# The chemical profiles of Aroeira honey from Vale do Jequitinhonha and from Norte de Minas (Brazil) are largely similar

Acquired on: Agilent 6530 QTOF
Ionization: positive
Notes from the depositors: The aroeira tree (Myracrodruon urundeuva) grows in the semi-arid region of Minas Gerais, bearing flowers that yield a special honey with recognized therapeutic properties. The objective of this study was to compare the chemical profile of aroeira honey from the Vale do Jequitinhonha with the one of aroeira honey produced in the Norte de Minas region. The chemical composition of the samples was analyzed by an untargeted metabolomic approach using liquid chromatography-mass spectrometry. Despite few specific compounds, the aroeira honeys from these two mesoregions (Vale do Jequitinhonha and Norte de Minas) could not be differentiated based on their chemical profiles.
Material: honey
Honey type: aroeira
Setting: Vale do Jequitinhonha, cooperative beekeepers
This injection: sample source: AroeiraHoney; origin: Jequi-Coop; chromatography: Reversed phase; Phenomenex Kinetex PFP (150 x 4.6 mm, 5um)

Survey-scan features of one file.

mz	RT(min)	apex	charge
106.066	3.86	6.4e3	-
338.124	3.95	1.2e4	1
302.145	4.02	7.5e3	-
106.066	4.02	6.2e3	-
116.976	4.02	5.3e3	-
922.010	4.04	2.3e4	1
106.066	4.14	5.3e3	-
121.051	4.23	1.2e4	-
106.066	4.30	5.8e3	1
268.105	4.39	6.4e3	1
136.062	4.40	1.1e4	-
118.920	4.62	6.0e3	-
136.062	4.67	1.6e4	1
268.104	4.67	9.5e3	1
327.127	4.80	8.5e3	-
326.124	4.86	4.7e4	-
146.060	4.88	2.9e4	1
344.134	4.88	1.9e4	1
136.076	5.00	9.0e4	1
147.044	5.00	1.3e4	1
107.049	5.00	3.5e3	-
137.060	5.00	3.5e3	-
123.044	5.01	5.7e4	1
165.055	5.01	2.5e4	1
119.049	5.01	2.4e4	1
121.060	5.01	7.9e3	-
182.081	5.01	6.6e3	-
276.144	5.10	2.9e4	-
294.155	5.15	7.2e3	-
131.930	5.16	4.1e3	-
277.148	5.16	4.1e3	-
150.091	5.31	3.6e3	-
232.154	5.42	8.7e3	-
146.060	5.44	4.2e4	1
338.123	5.48	1.2e4	1
121.051	5.53	1.1e4	-
383.145	5.54	1.7e4	1
137.046	5.55	3.7e3	-
106.065	5.56	7.0e3	-
152.057	5.56	4.0e3	1
162.103	5.63	4.3e3	-
121.063	5.64	2.3e4	1
146.060	5.69	4.9e3	1
174.055	5.73	1.8e4	1
383.145	5.77	1.1e4	1
232.154	5.81	2.7e4	1
250.165	5.82	1.1e4	1
140.071	5.86	3.6e3	-
160.076	5.95	6.1e3	-
121.051	5.98	1.2e4	-
413.266	5.98	8.4e3	1
121.029	5.98	3.9e3	-
301.141	5.99	4.9e4	1
106.065	6.00	5.6e3	1
149.023	6.01	7.8e4	1
310.129	6.26	8.3e4	1
292.118	6.26	2.9e4	1
136.931	6.26	8.3e3	-
246.113	6.26	4.0e3	-
350.122	6.27	6.0e3	-
130.065	6.29	4.3e3	-
160.076	6.29	4.9e4	1
409.197	6.37	7.1e3	1
174.149	6.38	3.3e5	1
149.023	6.41	7.9e4	1
301.141	6.41	5.7e4	1
106.066	6.41	9.2e3	-
121.029	6.41	5.0e3	1
122.097	6.41	4.2e3	1
922.010	6.44	3.7e4	1
178.086	6.53	1.3e4	-
283.137	6.53	3.9e3	-
132.081	6.54	1.2e4	-
265.127	6.54	7.7e3	-
106.067	6.55	4.8e3	-
282.134	6.56	1.9e4	-
372.104	6.56	4.8e3	-
313.137	6.56	4.1e3	-
208.097	6.56	3.9e3	1
162.091	6.56	3.8e3	1
310.130	6.56	1.0e6	1
328.140	6.57	2.9e5	1
292.119	6.57	6.6e4	1
264.124	6.57	4.9e4	-
161.068	6.57	9.0e3	-
246.112	6.59	4.3e3	-
332.111	6.61	3.5e3	1
490.193	6.61	6.2e4	1
472.182	6.61	2.1e4	1
350.122	6.62	2.1e5	1
531.165	6.62	6.0e3	1
693.217	6.62	3.7e3	1
120.087	6.63	1.2e6	-
103.055	6.63	4.3e5	1
121.084	6.63	3.7e5	1
107.050	6.63	1.8e5	1
166.086	6.63	9.1e4	1
131.049	6.63	8.9e4	1
512.174	6.63	2.4e4	1
149.060	6.63	2.4e4	1
105.070	6.63	2.3e4	-
119.073	6.63	1.9e4	-
366.094	6.63	1.4e4	1
204.034	6.63	8.6e3	1
534.191	6.63	5.0e3	1
105.045	6.64	1.3e4	-
118.065	6.64	1.1e4	-
369.112	6.64	1.0e4	1
102.047	6.64	5.9e3	-
210.050	6.64	5.8e3	1
148.076	6.64	4.1e3	-
188.068	6.64	3.6e3	-
302.113	6.71	4.9e3	-
301.142	6.73	4.2e4	1
106.065	6.73	6.6e3	-
150.027	6.73	4.9e3	-
189.066	6.76	6.3e3	-
389.180	6.77	4.2e3	1
116.976	6.78	3.6e3	-
242.944	6.83	6.5e3	-
320.125	6.84	1.6e4	1
110.071	6.84	4.8e3	-
302.114	6.85	3.0e4	1
130.065	6.88	5.8e3	1
175.087	6.89	6.2e3	1
280.119	6.90	9.1e3	1
266.139	6.90	9.1e3	1
284.149	6.90	4.0e3	1
132.045	6.90	3.6e3	-
158.060	6.94	5.5e3	-
160.076	6.94	6.3e3	-
389.179	6.96	1.1e4	1
217.105	6.99	3.8e3	-
335.124	7.08	6.9e3	1
136.931	7.09	8.1e3	-
178.086	7.11	1.2e4	1
328.140	7.11	1.1e4	1
132.081	7.12	6.0e3	1
105.070	7.15	4.3e4	1
103.054	7.15	4.5e3	-
266.139	7.16	3.2e4	1
284.150	7.16	1.6e4	1
331.129	7.16	4.3e3	-
106.066	7.20	2.3e4	1
245.079	7.20	3.6e3	-
149.024	7.21	1.7e5	1
301.142	7.21	1.5e5	1
413.267	7.21	8.5e3	1
121.029	7.21	8.2e3	1
297.240	7.21	6.3e3	1
329.173	7.21	5.9e3	1
579.294	7.21	5.7e3	1
315.157	7.21	4.8e3	-
393.298	7.21	4.0e3	1
922.010	7.21	5.1e4	1
173.108	7.25	4.1e3	-
118.920	7.26	5.1e3	-
227.126	7.26	1.1e4	1
186.149	7.27	4.9e3	-
148.076	7.28	6.6e3	-
160.076	7.32	3.5e3	-
138.072	7.34	2.4e5	1
125.040	7.34	2.7e4	1
121.047	7.34	2.5e4	1
118.065	7.34	1.7e4	1
170.081	7.34	1.4e4	1
124.076	7.34	4.2e3	-
101.040	7.34	4.0e3	-
184.077	7.35	7.9e3	1
167.049	7.35	4.5e3	-
158.060	7.48	3.7e3	-
220.133	7.56	4.2e3	1
529.153	7.58	1.2e4	1
520.203	7.58	7.0e3	-
136.076	7.61	3.7e3	-
121.052	7.63	1.1e4	-
381.145	7.69	4.1e3	-
340.140	7.70	1.1e5	1
380.132	7.70	6.8e3	-
358.150	7.71	5.2e4	1
322.129	7.71	4.9e3	-
294.134	7.72	3.9e3	-
220.134	7.74	1.2e4	1
105.070	7.74	8.6e3	-
261.131	7.79	1.7e4	-
360.105	7.79	5.6e3	1
227.126	7.85	4.8e3	-
130.066	7.86	4.2e3	-
157.076	7.87	4.5e3	-
105.070	7.96	1.1e4	-
103.055	7.96	3.6e3	-
108.057	7.96	3.6e3	-
150.092	7.97	2.2e5	1
137.060	7.97	2.2e5	1
179.071	7.97	1.4e5	1
133.065	7.97	6.7e4	1
109.065	7.97	3.8e4	1
135.080	7.97	3.6e4	1
161.060	7.97	2.7e4	1
196.097	7.97	1.7e4	1
121.064	7.97	1.4e4	1
118.065	7.97	1.2e4	-
119.072	7.97	5.5e3	-
118.042	7.97	4.4e3	-
123.081	7.97	4.3e3	1
337.140	7.97	3.9e3	1
529.153	8.04	8.5e3	1
272.092	8.04	5.1e3	-
114.092	8.06	6.3e3	-
367.100	8.07	4.0e3	1
389.178	8.07	4.0e3	-
192.102	8.09	8.5e3	1
132.081	8.09	4.6e3	-
121.051	8.12	9.1e3	-
135.081	8.17	5.2e3	-
245.100	8.20	5.8e3	-
389.179	8.25	6.3e3	1
349.140	8.27	4.1e4	1
367.151	8.27	4.0e4	1
229.098	8.28	5.3e3	1
323.161	8.29	1.3e4	-
299.103	8.29	1.1e4	1
389.133	8.29	4.5e3	1
265.109	8.35	8.2e3	-
232.133	8.36	6.9e3	-
305.157	8.43	2.7e4	1
227.126	8.44	6.5e3	1
190.123	8.45	4.7e3	-
371.168	8.48	4.2e3	1
319.132	8.50	8.2e3	-
389.179	8.51	6.2e3	1
299.103	8.52	6.6e3	1
131.930	8.52	4.1e3	-
144.081	8.59	1.1e5	1
143.073	8.59	1.8e4	-
142.066	8.59	9.2e3	-
117.059	8.59	5.8e3	-
115.054	8.59	4.7e3	-
345.146	8.59	4.1e3	1
188.071	8.60	3.4e5	1
146.060	8.60	9.2e4	1
159.092	8.60	3.6e4	1
132.081	8.60	3.4e4	1
118.066	8.60	3.2e4	1
170.060	8.60	2.0e4	1
130.066	8.60	1.3e4	-
205.098	8.60	7.5e3	1
160.076	8.60	4.8e3	-
249.061	8.60	4.4e3	-
243.045	8.60	4.3e3	-
190.123	8.60	4.3e3	-
120.081	8.63	6.0e3	-
353.121	8.64	8.5e3	1
227.126	8.65	6.9e3	1
331.130	8.66	1.1e4	1
384.156	8.66	7.6e3	1
324.135	8.66	5.8e3	1
275.147	8.71	5.9e3	-
259.109	8.73	6.3e3	-
289.119	8.74	7.0e4	1
293.100	8.79	6.3e3	1
356.153	8.80	3.8e3	1
371.168	8.81	1.7e4	1
227.126	8.83	3.6e4	1
137.060	8.87	5.6e4	1
221.012	8.87	7.9e3	-
227.029	8.87	7.8e3	1
385.060	8.87	6.9e3	1
144.996	8.87	5.9e3	-
188.986	8.87	5.5e3	-
585.129	8.87	5.1e3	1
136.076	8.87	4.0e3	-
170.031	8.87	3.7e3	-
109.065	8.88	3.2e4	1
165.055	8.88	2.9e4	1
249.007	8.88	1.6e4	1
187.037	8.88	7.2e3	1
102.006	8.88	5.2e3	-
184.029	8.88	3.8e3	-
233.030	8.88	5.7e3	1
289.126	8.90	1.7e4	1
144.081	8.91	5.2e4	1
132.081	8.91	1.8e4	1
303.135	8.91	9.9e3	1
349.184	8.96	2.2e4	1
146.061	8.99	4.8e5	1
211.131	9.00	2.2e4	1
273.102	9.00	4.7e3	-
135.117	9.00	3.7e3	-
227.126	9.01	9.3e3	1
209.115	9.03	4.0e3	1
333.144	9.04	4.6e3	-
130.159	9.04	5.2e4	1
107.073	9.05	4.1e3	-
363.163	9.05	4.0e3	1
303.135	9.10	8.2e3	1
373.184	9.16	1.6e4	1
244.097	9.16	4.2e3	1
227.126	9.17	1.4e4	1
257.124	9.19	9.1e3	1
195.158	9.19	7.3e3	1
211.131	9.20	1.2e5	1
451.214	9.20	5.1e4	1
273.102	9.20	2.8e4	1
435.236	9.20	1.7e4	1
461.243	9.20	1.7e4	1
153.128	9.20	1.2e4	1
135.117	9.20	1.2e4	1
263.073	9.20	7.3e3	1
190.112	9.20	6.6e3	-
209.085	9.20	6.5e3	1
107.084	9.20	6.1e3	-
513.214	9.20	5.6e3	1
445.265	9.20	5.3e3	1
325.072	9.20	4.7e3	-
127.007	9.20	4.4e3	-
247.096	9.20	4.3e3	-
467.189	9.20	3.9e3	-
229.097	9.22	4.8e3	1
225.111	9.26	1.4e4	1
287.103	9.27	3.6e3	-
209.115	9.29	1.3e4	1
144.081	9.36	6.4e3	-
135.045	9.37	3.8e4	1
225.014	9.37	5.8e3	1
218.997	9.38	4.7e3	-
194.975	9.39	3.5e3	-
393.211	9.41	1.7e4	1
323.110	9.45	6.6e3	1
333.152	9.46	1.9e4	1
273.096	9.47	1.1e4	1
215.126	9.48	4.6e3	-
409.185	9.49	5.4e3	1
272.092	9.50	1.4e4	-
473.193	9.55	3.8e3	1
135.044	9.56	9.7e3	-
152.071	9.57	5.9e3	-
323.111	9.57	4.4e3	-
109.066	9.57	4.0e3	-
144.045	9.58	2.0e4	1
190.050	9.58	1.2e4	1
195.088	9.58	3.8e3	-
457.197	9.61	7.2e3	1
144.081	9.63	3.2e4	1
146.061	9.63	4.4e3	1
289.163	9.64	4.6e3	1
144.175	9.65	2.6e4	-
121.064	9.67	7.8e3	-
171.092	9.68	5.8e3	1
199.088	9.69	3.8e3	-
309.124	9.70	1.3e4	1
169.076	9.71	5.9e4	1
351.105	9.73	1.1e4	1
437.236	9.80	1.5e4	1
283.108	9.80	6.0e3	-
371.168	9.80	4.1e3	1
384.156	9.83	1.1e4	1
457.197	9.86	1.1e4	1
339.134	9.88	2.4e4	1
377.178	9.91	1.5e4	1
174.055	9.91	7.4e3	-
249.110	9.92	7.5e3	1
209.118	9.92	5.0e3	-
499.142	9.93	4.9e3	1
209.116	9.93	3.8e3	-
295.145	9.98	4.6e4	1
158.060	9.98	4.4e3	-
130.066	9.98	3.6e3	-
324.125	9.99	6.8e3	1
307.145	9.99	3.8e3	-
317.122	10.02	1.7e4	1
170.058	10.07	7.6e3	-
397.140	10.07	5.6e3	1
271.086	10.08	4.2e3	-
355.173	10.09	7.3e3	1
339.135	10.10	4.8e5	1
361.117	10.10	1.5e4	1
293.129	10.10	7.6e3	1
175.087	10.10	4.8e3	-
194.082	10.10	4.5e3	1
121.064	10.12	5.2e3	-
351.104	10.12	1.1e4	1
120.081	10.13	1.1e4	1
314.130	10.13	4.6e3	-
481.263	10.14	1.2e4	1
309.161	10.18	7.6e3	1
371.168	10.21	6.3e3	1
211.131	10.26	7.7e3	-
337.091	10.27	5.9e3	1
172.039	10.28	7.5e3	1
324.124	10.28	7.2e3	1
158.061	10.28	4.2e3	-
123.081	10.28	4.4e3	-
421.204	10.29	1.2e4	1
207.138	10.29	7.1e3	1
247.132	10.29	5.7e3	-
149.096	10.29	3.9e3	-
355.174	10.30	4.2e3	1
226.098	10.32	9.0e3	-
288.122	10.32	4.1e3	-
